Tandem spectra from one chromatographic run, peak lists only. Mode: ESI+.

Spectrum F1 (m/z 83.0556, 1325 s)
High [20-100%]	56.050 57.054

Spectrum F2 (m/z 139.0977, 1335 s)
Low [0-5%]	66.034 69.045 71.061 72.081 80.050 83.061 95.061 96.056 98.048 98.060 124.100
Mid [5-20%]	56.050 70.066 81.045 96.081 97.064 98.072 98.080 98.097 107.061 111.092 112.087 113.964 122.079 122.097
High [20-100%]	97.077 122.072 139.098

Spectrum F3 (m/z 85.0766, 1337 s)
Low [0-5%]	53.951
Mid [5-20%]	68.050
High [20-100%]	58.066 85.077

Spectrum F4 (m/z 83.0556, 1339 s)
Low [0-5%]	67.030
High [20-100%]	56.050 57.054

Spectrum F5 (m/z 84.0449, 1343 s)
High [20-100%]	56.050 57.054 84.045

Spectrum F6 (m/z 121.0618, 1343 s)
Low [0-5%]	54.035 68.050 95.061 96.081 106.065
Mid [5-20%]	81.045 96.056 96.064
High [20-100%]	82.053

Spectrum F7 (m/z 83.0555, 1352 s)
High [20-100%]	56.050 57.054

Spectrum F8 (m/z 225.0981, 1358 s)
Mid [5-20%]	70.066 96.056 113.964 138.103 141.959 142.962 159.067 159.969 159.981 161.082 174.992 179.129 182.093 184.003 184.038 184.062 185.069 198.077 201.973
High [20-100%]	113.083 136.087 137.082 141.077 155.093 165.077 179.093 183.088 197.103

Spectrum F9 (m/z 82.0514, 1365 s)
Low [0-5%]	67.030
High [20-100%]	56.050 57.054

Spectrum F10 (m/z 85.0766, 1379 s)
Low [0-5%]	53.918 64.892
Mid [5-20%]	58.066 68.050
High [20-100%]	85.077

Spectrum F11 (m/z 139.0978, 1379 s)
Low [0-5%]	56.943 57.054 69.045 72.082 80.050 83.061 96.056 98.061 98.080 111.092
Mid [5-20%]	56.050 66.035 70.066 81.045 95.061 96.081 97.064 98.048 98.072 98.097 112.087 113.964 122.079 122.097
High [20-100%]	97.077 107.061 122.072 139.098

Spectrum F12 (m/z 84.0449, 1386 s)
High [20-100%]	56.050 57.054 84.045

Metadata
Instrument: Q Exactive
Sample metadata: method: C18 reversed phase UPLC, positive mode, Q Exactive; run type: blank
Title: Massive Cotton pos gutcontent faeces
